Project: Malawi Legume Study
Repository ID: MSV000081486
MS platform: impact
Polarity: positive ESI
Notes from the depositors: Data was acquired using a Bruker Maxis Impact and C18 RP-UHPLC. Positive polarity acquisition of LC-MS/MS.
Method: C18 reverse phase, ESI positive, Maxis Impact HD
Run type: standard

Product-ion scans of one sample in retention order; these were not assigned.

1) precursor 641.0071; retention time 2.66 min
250.9406	124
285.0150	124
335.0128	111
335.9993	143
393.9727	120
436.0005	133
571.0831	117
582.0129	277
602.0225	482
641.0004	999

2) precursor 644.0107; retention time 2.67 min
200.9159	14
248.9877	22
310.9438	14
518.0020	15
520.0165	20
602.0181	87
637.9705	14
641.0044	175
641.4956	22
644.0119	999

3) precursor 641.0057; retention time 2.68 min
254.0503	150
378.3893	138
455.9848	250
545.1992	142
563.4689	135
602.0257	915
617.9962	150
622.0262	142
637.9742	200
641.0027	999

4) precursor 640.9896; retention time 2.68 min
309.9254	111
348.0962	127
360.0001	107
388.8381	119
582.0028	199
599.9543	139
602.0212	999
618.0037	163
622.0258	163
633.8616	115

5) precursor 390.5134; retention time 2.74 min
98.9634	481
210.9077	481
235.9359	518
245.9396	574
246.9271	481
261.9557	518
290.8217	481
297.9786	999
373.9749	574
386.9136	500

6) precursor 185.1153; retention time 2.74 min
131.0018	64
143.9942	86
144.9928	100
155.9642	61
162.0013	64
162.1091	76
164.1225	61
167.1016	66
181.1234	125
185.1137	999

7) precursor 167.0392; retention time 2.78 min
82.0324	106
84.9587	999
102.9689	117
124.0871	66
125.0790	80
125.9892	340
142.9748	103
143.9940	402
161.0100	66
162.0073	274

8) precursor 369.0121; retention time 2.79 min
159.0318	354
219.9376	387
248.8495	430
317.9980	687
335.1730	365
342.3144	376
347.9977	580
349.0033	999
358.0064	709
367.1139	387

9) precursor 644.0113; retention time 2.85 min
214.0008	24
262.9844	24
526.2170	20
559.8441	25
582.0166	22
602.0236	145
603.0004	24
641.0060	182
641.5008	60
644.0104	999

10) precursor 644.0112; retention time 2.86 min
229.9217	37
266.8739	29
420.8269	37
441.1826	34
455.9965	40
602.0070	46
641.0056	238
641.4979	154
642.0144	45
644.0121	999

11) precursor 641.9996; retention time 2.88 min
186.9601	505
283.1482	436
311.9450	367
325.0039	367
396.8808	367
400.8440	390
537.5104	379
582.0304	574
602.0068	999
641.9985	528

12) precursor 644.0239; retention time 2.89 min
246.9216	170
268.9189	125
269.9504	125
293.8895	166
455.9884	170
547.7021	129
602.0270	566
603.0334	125
641.0015	999
641.5067	247

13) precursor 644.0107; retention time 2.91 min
229.9254	27
250.9242	20
542.0062	21
561.9977	22
602.0200	98
603.0202	33
631.2646	24
641.0071	201
641.5063	77
644.0137	999

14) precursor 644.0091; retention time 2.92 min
344.9047	22
473.1563	23
498.2041	24
502.9230	24
562.9871	27
602.0192	79
603.0224	23
641.0049	221
641.5095	80
644.0112	999

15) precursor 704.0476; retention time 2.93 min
308.1269	104
329.4023	85
437.9728	98
460.9778	93
482.8789	85
601.9612	85
602.0146	101
622.0441	129
644.0133	999
645.0040	168

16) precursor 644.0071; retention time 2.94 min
325.0005	22
373.9629	23
470.2519	22
602.0229	90
603.0140	22
604.0340	20
640.8921	25
641.0040	169
641.5114	45
644.0095	999

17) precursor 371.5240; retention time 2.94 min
166.9314	257
245.9410	325
247.9334	424
338.7468	303
348.0014	318
349.0025	999
358.0182	394
359.0335	462
360.0154	500
369.0146	424

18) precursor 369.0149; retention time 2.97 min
215.0188	628
247.9358	999
268.1487	461
292.9447	525
338.9924	743
339.2205	487
347.4208	615
348.0084	653
349.0023	577
360.0088	986

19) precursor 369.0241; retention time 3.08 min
129.0567	268
188.9461	268
246.9138	341
247.9317	585
338.9961	455
343.3250	333
349.0048	999
357.2342	276
358.0124	300
360.0125	439

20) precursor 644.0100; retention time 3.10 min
155.1207	25
229.9798	29
386.9387	22
582.0246	60
602.0217	107
641.0010	197
641.1279	29
641.5037	63
642.0105	24
644.0128	999

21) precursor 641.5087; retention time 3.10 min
184.7883	226
246.9175	260
276.8100	205
287.9478	253
374.9535	226
402.8203	205
540.0054	410
561.9965	315
602.0435	999
622.0275	459

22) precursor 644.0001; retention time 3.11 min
542.0029	25
597.6249	21
600.9800	22
602.0215	117
622.0184	23
632.8111	20
641.0106	130
641.4918	53
641.9987	39
644.0097	999

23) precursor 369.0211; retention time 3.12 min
182.9903	430
243.9369	492
247.9348	999
276.9866	446
281.8956	507
308.9984	584
343.9575	645
348.9989	615
353.9583	676
360.0060	461

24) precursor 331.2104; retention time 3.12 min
136.9367	68
149.0607	375
184.9532	68
203.0749	64
212.9695	59
247.0894	66
248.0043	77
291.0274	64
329.1947	311
331.2087	999

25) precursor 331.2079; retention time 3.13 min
145.1188	30
149.0327	33
149.0609	166
151.1587	30
208.8676	36
233.0787	27
256.9000	27
329.1931	52
329.2126	64
331.2080	999

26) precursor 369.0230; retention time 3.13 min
138.9907	588
247.9254	999
247.9530	666
299.0629	666
311.9486	705
313.6895	588
328.0122	666
338.3301	725
339.6505	744
349.9983	725

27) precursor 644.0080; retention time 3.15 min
284.1635	31
311.9591	26
373.9655	28
393.9696	35
479.9809	26
602.0187	66
640.7205	29
641.0095	195
641.4565	30
644.0106	999

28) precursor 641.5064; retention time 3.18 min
97.0250	524
159.0671	475
232.9232	426
251.8878	491
258.9612	573
410.2294	426
562.0143	803
594.4089	524
602.0212	999
641.4998	508

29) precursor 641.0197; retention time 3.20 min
189.0123	275
204.9274	330
530.3474	312
542.2280	330
582.0113	330
594.9481	312
595.3144	330
602.0238	651
603.0385	357
622.0263	999

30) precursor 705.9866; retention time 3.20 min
382.9326	91
383.9240	75
582.0268	75
622.0275	104
640.9993	93
643.9692	202
644.0121	999
645.0129	151
654.4260	75
705.9837	184

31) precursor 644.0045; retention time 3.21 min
252.9297	55
419.8498	41
457.0458	64
536.9734	46
602.0256	114
603.0238	56
622.0134	53
641.0183	99
641.5283	64
644.0103	999

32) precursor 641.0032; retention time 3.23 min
248.9974	166
354.8941	166
358.0469	194
373.9743	166
541.9980	183
602.0156	999
604.0243	194
619.9993	172
622.0050	178
640.9968	572

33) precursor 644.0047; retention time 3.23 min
328.0108	73
340.2303	47
341.9479	55
379.8587	69
477.0049	47
479.2019	48
598.5969	47
602.0230	254
641.0090	327
644.0131	999

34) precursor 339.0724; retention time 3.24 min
81.0654	41
87.0437	35
101.0045	35
110.0369	33
273.0980	35
305.1767	46
311.9031	41
335.0601	40
337.1059	999
339.0742	135

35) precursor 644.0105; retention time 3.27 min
333.0629	981
334.0684	131
335.0587	135
337.1026	105
385.0477	58
452.4455	42
602.0306	102
641.0015	110
641.5005	45
644.0109	999

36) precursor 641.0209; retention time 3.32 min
168.0402	125
333.0612	209
352.9455	156
379.9440	114
392.8364	152
453.9895	125
459.1043	129
548.4872	125
602.0230	999
622.0338	167

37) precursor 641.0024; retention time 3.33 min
247.9338	134
292.9225	130
341.2688	165
455.9935	149
458.5569	157
540.0041	145
562.0049	145
602.0188	371
622.0233	130
641.0061	999

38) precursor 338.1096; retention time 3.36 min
158.0166	169
159.9974	175
183.0998	205
273.9301	150
278.8984	150
288.0193	132
292.9627	205
298.0712	211
336.1146	289
338.1089	999

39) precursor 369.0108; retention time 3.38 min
246.9298	999
271.9335	849
272.2610	699
340.2203	599
349.0013	866
349.1599	633
352.2546	583
360.0103	649
361.0702	616
367.1933	583

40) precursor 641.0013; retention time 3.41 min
317.9895	204
337.1112	320
459.9808	197
537.9702	204
551.1415	190
582.0054	299
602.0245	754
605.8892	184
618.2378	184
641.0018	999

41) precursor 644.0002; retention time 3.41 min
289.0308	171
311.9408	200
370.8925	183
438.4120	194
476.0049	205
575.1953	183
602.0330	257
617.9595	177
641.0054	999
641.4818	342

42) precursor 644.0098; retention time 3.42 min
247.9301	21
558.6552	23
582.0186	40
602.0247	55
603.0059	26
609.5898	22
622.1829	24
641.0034	145
641.5030	24
644.0108	999

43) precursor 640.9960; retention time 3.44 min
167.9409	178
232.9318	204
455.9902	204
518.0115	336
562.0035	301
582.0290	245
601.9695	245
602.0170	367
603.0289	214
640.9976	999

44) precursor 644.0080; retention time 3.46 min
227.9932	33
242.0063	20
343.0985	23
589.6760	20
602.0292	97
622.0375	25
640.9980	100
641.5043	33
642.0139	29
644.0093	999

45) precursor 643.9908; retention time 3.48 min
363.3319	179
394.4796	161
466.1796	191
502.0084	245
576.8857	173
602.0213	999
603.0391	197
604.2502	197
641.0047	592
642.0008	245

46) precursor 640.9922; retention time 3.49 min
146.0031	287
373.0758	227
479.8296	242
530.3138	280
582.0076	318
594.4871	265
599.0801	250
602.0303	999
617.9933	257
637.9670	310

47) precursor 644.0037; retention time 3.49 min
123.0804	27
336.1978	26
521.9893	26
523.9254	26
555.0409	28
602.0208	87
622.0382	55
641.0079	126
641.5045	87
644.0119	999

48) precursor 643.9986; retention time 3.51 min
311.9527	73
328.1698	254
334.8963	73
391.9468	86
567.4761	93
581.3771	88
602.0182	203
622.0259	106
641.0052	999
641.5058	166

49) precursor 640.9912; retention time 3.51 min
208.1472	317
291.0083	375
350.9536	346
463.8936	519
473.8127	298
517.8236	327
583.0355	490
592.9459	355
602.0147	615
640.9974	999

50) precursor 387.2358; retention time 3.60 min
148.9638	148
191.0206	226
228.0797	153
281.1896	148
300.0477	138
315.9888	113
324.0750	118
324.9122	128
351.0287	148
387.2354	999

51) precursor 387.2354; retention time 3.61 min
116.0710	81
133.9649	161
149.0148	78
204.9691	96
263.0312	75
301.0794	75
331.2172	84
336.9360	120
363.0210	90
387.2303	999

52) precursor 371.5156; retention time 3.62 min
218.9623	354
247.9335	818
267.9425	345
317.9983	445
325.0514	372
338.0077	808
338.9993	999
340.0115	372
349.0057	908
358.0070	436

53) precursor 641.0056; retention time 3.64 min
204.9495	187
286.9603	116
288.9287	104
481.1490	98
538.0032	110
573.0231	119
599.9824	101
602.0186	495
623.0258	116
641.0060	999

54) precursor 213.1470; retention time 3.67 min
84.9599	156
121.0983	58
137.1319	93
141.1291	96
144.0031	77
172.0926	66
183.0332	69
185.1449	74
192.9566	96
213.1465	999

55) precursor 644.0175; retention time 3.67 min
90.9767	51
114.0937	68
250.0261	51
299.9549	62
331.0596	58
582.0212	87
601.9743	62
602.0212	207
641.0049	246
644.0088	999

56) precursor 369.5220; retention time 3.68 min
207.9123	295
222.9043	304
228.9169	374
247.9347	999
257.9556	287
288.9322	365
309.9874	313
311.9480	452
347.9997	287
349.0008	825

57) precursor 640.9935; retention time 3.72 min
204.9716	165
246.9114	131
329.1418	119
451.4984	119
455.9818	115
499.3870	123
583.8854	123
602.0200	403
602.9488	138
641.0009	999

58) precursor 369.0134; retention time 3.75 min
185.9530	404
247.9321	696
297.9889	864
307.9899	370
309.9514	528
329.0263	494
348.7261	584
349.0015	606
360.0115	999
362.0168	393

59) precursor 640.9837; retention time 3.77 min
136.9214	256
206.9727	239
240.9882	290
306.2464	307
308.0252	239
480.9403	222
592.9028	239
601.9716	273
602.0284	999
622.0358	273

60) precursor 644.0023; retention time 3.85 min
328.0061	37
339.2278	35
484.0770	41
602.0234	68
603.0178	46
617.9714	34
637.9849	32
641.0012	200
641.5120	73
644.0103	999

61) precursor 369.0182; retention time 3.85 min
123.0248	912
181.0535	630
187.1521	695
214.9833	803
243.9332	717
247.9370	934
288.9731	608
348.7032	695
349.0052	956
357.2745	999

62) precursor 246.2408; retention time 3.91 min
102.9686	590
106.0876	522
149.0947	409
173.0018	613
187.0966	431
197.0054	749
202.9741	477
216.9062	567
220.9352	590
228.2331	999

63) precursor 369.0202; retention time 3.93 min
101.0226	819
115.0431	922
205.9240	845
215.0647	999
243.9924	897
247.9376	999
266.0077	768
290.1010	897
327.9670	845
336.8790	845

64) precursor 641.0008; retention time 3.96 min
387.9133	299
389.0986	308
426.8577	318
444.8245	290
455.9850	411
601.0309	308
602.0223	980
603.0248	476
637.9769	336
641.0022	999

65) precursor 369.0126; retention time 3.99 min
150.9825	769
247.9307	948
251.9555	769
278.1308	769
297.9974	845
334.1876	948
339.0024	999
339.6556	871
343.0447	871
349.9732	769

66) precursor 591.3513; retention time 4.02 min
178.0777	81
191.0871	139
218.0950	98
233.1301	214
234.1449	130
278.0786	93
278.1917	999
279.1917	200
358.9243	145
528.0342	87

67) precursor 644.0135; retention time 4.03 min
80.9502	53
242.0486	50
278.1945	75
297.9976	53
335.9465	53
520.0356	61
602.0234	137
623.9848	56
641.0148	93
644.0093	999

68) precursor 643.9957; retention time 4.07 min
256.1305	192
257.0489	205
265.9488	198
306.3020	246
322.2104	192
386.4562	198
417.4057	253
509.4467	205
602.0336	239
640.9993	999

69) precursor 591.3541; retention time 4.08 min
117.0692	105
178.0750	76
179.0863	76
233.1331	220
278.1907	999
279.1890	157
383.4653	81
488.8155	81
496.5144	92
513.0004	81

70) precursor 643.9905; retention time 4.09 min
159.0083	333
260.0984	262
459.8685	383
521.8809	262
529.9689	303
565.0748	374
579.8169	464
582.0125	898
602.0238	999
640.9988	928

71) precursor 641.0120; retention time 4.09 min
110.0725	148
216.0631	148
230.9277	243
345.0179	174
381.1415	153
438.7557	169
601.8181	159
602.0230	724
615.9371	180
641.0052	999

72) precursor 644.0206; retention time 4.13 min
137.0091	232
223.0787	272
239.9949	272
448.8266	240
457.0861	256
464.9041	240
602.0374	575
641.0043	999
641.5106	240
642.0112	448

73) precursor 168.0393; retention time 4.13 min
84.9598	999
102.9717	179
125.0698	67
125.9867	261
143.9950	316
146.9980	76
148.9767	64
161.9904	91
162.0086	62
164.0388	59

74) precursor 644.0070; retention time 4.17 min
379.0208	38
393.9514	37
470.0084	38
566.3514	38
569.9908	41
582.2745	39
602.0256	80
640.9990	174
641.5113	87
644.0057	999

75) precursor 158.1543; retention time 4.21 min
74.9300	145
76.9309	65
116.9869	47
135.9377	68
151.9841	56
153.9780	86
158.1525	999

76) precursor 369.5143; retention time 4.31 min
247.9274	744
265.9484	372
272.9559	323
288.9828	343
298.9972	333
313.9493	343
317.0027	392
317.9935	460
349.0018	999
360.0127	333

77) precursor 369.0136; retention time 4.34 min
120.9809	708
184.0132	687
188.9139	624
211.9640	666
288.9362	708
289.9742	603
311.9475	770
336.0356	624
349.0013	666
360.0086	999

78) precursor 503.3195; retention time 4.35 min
147.1273	88
169.1015	85
192.9102	83
245.9488	78
296.0646	80
322.0330	83
360.9669	78
446.9766	78
501.3951	80
503.3184	999

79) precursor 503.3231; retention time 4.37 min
109.0619	104
233.0433	83
282.9678	78
299.0264	78
302.1245	69
404.9557	116
408.8645	72
434.0054	122
467.4977	104
503.3218	999

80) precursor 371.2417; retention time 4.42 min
285.9418	188
326.0930	188
329.1936	193
331.7822	188
339.0009	497
348.3446	204
349.1463	326
355.9604	226
358.0086	298
371.2411	999

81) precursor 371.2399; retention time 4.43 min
193.1179	86
247.9306	190
282.9138	84
298.0050	80
316.9455	76
323.9085	96
349.0059	254
350.0059	140
360.0071	238
371.2379	999

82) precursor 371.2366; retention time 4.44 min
82.0807	120
157.0000	124
189.0128	94
328.0000	101
348.0072	157
349.0025	207
358.0026	361
359.0189	101
360.0151	193
371.2378	999

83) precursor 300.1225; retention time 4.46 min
84.9585	41
100.1128	39
156.9629	55
162.9200	38
184.1125	195
203.9695	85
212.1080	170
268.0965	999
269.1001	370
286.0998	199

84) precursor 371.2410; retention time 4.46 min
176.8660	307
229.9236	447
247.9297	380
269.9313	234
285.9518	262
288.9846	195
349.0069	608
353.9593	257
360.0089	586
371.2440	999

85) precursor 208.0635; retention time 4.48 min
138.9888	221
156.0914	355
165.1127	960
166.0900	307
179.0434	240
179.1446	259
181.0089	230
184.1116	538
197.0647	624
208.0651	999

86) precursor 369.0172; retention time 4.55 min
95.0152	557
175.1577	590
204.9622	491
247.9369	999
287.9480	753
289.0375	590
328.0627	508
339.2968	475
345.0099	524
349.0030	573

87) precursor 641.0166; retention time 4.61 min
324.3849	414
365.0537	378
372.8896	548
495.3062	366
538.0043	475
540.0209	439
582.0221	475
602.0248	865
622.0395	426
641.0125	999

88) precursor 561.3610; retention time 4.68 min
205.0321	68
208.9973	95
222.8926	84
248.9639	82
294.8867	76
352.0549	79
372.9294	82
490.9009	97
491.9720	76
561.3586	999

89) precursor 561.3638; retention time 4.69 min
202.1011	134
250.8908	64
276.1116	64
330.9305	75
430.2302	86
432.1241	94
472.9962	70
518.9450	118
536.0721	97
561.3625	999

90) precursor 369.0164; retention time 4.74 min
120.9783	999
169.9505	673
265.9467	571
276.9862	571
294.9474	836
314.9864	734
338.9940	775
342.4049	754
353.9588	571
360.0132	795

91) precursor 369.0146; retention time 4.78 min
101.0563	380
177.0572	422
221.0176	422
243.9426	422
247.9388	535
251.9196	408
297.9858	999
307.0118	506
307.9953	450
339.0019	394

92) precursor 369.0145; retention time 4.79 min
138.9883	930
198.0211	568
232.9306	551
247.9292	637
250.9734	689
297.9876	879
338.9980	982
348.9979	879
360.0114	999
362.8631	551

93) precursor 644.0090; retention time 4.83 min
179.0749	72
219.0134	72
290.9261	83
346.1302	83
468.5125	75
530.3011	75
556.9591	79
602.0326	181
641.0149	202
644.0089	999

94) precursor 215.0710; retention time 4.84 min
102.9681	148
103.0047	180
184.1105	453
190.0458	293
203.7852	117
204.0614	375
205.0199	129
205.0858	137
212.1058	410
215.0691	999

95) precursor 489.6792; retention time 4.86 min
212.1075	84
268.0975	526
269.0998	92
298.0756	96
316.0867	173
328.1017	221
333.1133	198
334.0970	200
342.1182	604
489.6794	999

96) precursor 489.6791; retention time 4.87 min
268.0972	422
269.1003	84
298.0753	85
314.0873	74
316.0858	140
328.1023	199
333.1136	169
334.0971	166
342.1183	494
489.6795	999

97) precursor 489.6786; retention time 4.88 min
268.0962	444
269.0988	76
298.0755	82
316.0854	155
328.1022	213
333.1125	172
334.0977	197
342.1185	602
343.1213	76
489.6797	999

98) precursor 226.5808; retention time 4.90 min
79.0560	77
148.0245	86
184.1105	197
185.1152	86
190.0493	70
212.9918	79
213.0591	98
215.0706	999
221.0040	67
224.0798	174

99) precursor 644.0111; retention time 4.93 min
156.0477	78
198.8214	89
268.0981	113
336.1190	406
384.3878	70
417.2395	82
519.1821	99
542.0012	99
582.0212	103
644.0117	999

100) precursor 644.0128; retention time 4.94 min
263.8449	39
268.0026	61
336.1230	230
419.0009	39
543.0499	41
562.0007	52
602.0369	76
641.0120	123
642.0176	61
644.0104	999

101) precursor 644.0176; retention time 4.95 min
152.0236	43
336.1200	42
451.0379	33
480.5105	35
575.0148	44
602.0336	39
603.9090	34
641.0049	109
641.5070	67
644.0126	999

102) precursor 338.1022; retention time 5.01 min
176.0133	41
224.1313	36
265.1363	54
273.9499	41
284.2589	49
298.9600	41
303.1526	47
313.1451	52
336.1198	999
338.1072	343

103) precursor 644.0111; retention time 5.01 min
351.1021	62
513.8621	54
522.8785	42
526.9975	68
536.9806	48
602.0257	51
640.3305	61
640.9301	42
641.0253	71
644.0094	999

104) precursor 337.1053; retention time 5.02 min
161.1316	64
194.9010	32
213.0049	41
247.0825	41
282.0036	41
303.2274	45
306.9142	38
335.2395	58
335.3867	32
337.1048	999

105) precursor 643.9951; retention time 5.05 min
190.0568	492
260.9978	377
295.0349	391
337.8934	449
493.9317	435
517.0120	406
591.5017	449
602.0138	579
610.9664	478
641.5085	999

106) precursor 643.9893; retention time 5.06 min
140.9250	333
207.0479	306
220.9764	306
280.9617	386
424.0085	400
465.9605	306
507.4842	346
579.9965	346
602.0307	479
641.0105	999

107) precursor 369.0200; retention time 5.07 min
137.0084	596
205.0112	548
246.9283	677
265.9525	548
270.9902	612
289.9176	999
317.1737	548
323.1316	532
340.0085	532
358.0111	790

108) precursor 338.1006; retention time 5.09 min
121.8833	88
179.0012	75
222.9535	86
238.8963	70
242.9583	67
259.0854	70
274.9255	64
299.9772	80
335.9883	75
336.1202	999

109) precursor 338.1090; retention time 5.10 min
147.1222	89
158.1049	116
216.1284	85
245.2256	136
253.9470	97
305.9419	93
308.0845	132
321.2745	120
336.1213	600
338.1068	999

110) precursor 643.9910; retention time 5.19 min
324.6960	523
388.8679	365
395.0959	444
462.8467	365
537.8580	491
568.4802	412
585.8447	380
602.0161	999
622.0306	412
640.9782	634

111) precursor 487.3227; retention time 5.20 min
88.0412	52
154.9857	58
232.9902	58
381.0164	64
386.7948	58
414.1976	52
442.1935	112
445.2759	58
456.9650	69
487.3218	999

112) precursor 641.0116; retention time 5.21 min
117.0953	695
205.1253	999
331.0509	586
409.0392	934
501.7642	695
526.6188	586
562.9924	847
579.3036	716
599.6455	782
602.0228	934

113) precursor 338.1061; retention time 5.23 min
102.9679	174
173.0618	235
245.1422	189
293.8778	189
303.9399	182
307.1099	204
317.0326	204
331.2212	227
336.1225	999
338.1072	802

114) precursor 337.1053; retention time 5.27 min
88.0371	10
133.9834	12
140.0710	14
169.0459	11
238.7954	23
260.9373	11
292.1799	14
299.1691	11
306.0980	11
337.1043	999

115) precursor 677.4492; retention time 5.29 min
238.0147	112
286.0346	112
380.8242	105
383.0223	105
538.5173	180
554.1823	105
590.9763	112
622.0358	126
645.9549	136
677.4439	999

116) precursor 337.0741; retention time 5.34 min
140.0714	865
149.1289	799
201.9901	832
205.9145	832
219.0146	999
249.9943	799
276.1187	999
288.0010	865
303.9339	865
316.0930	766

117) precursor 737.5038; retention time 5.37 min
96.0921	107
184.0817	101
235.1911	107
549.8298	126
644.0038	89
652.1271	89
679.1702	95
725.6547	107
734.5739	123
737.5126	999

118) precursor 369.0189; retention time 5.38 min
164.9330	484
196.9296	562
204.9673	515
229.9213	952
243.9294	468
256.0253	531
268.2676	905
307.9939	812
339.0074	999
348.6963	765
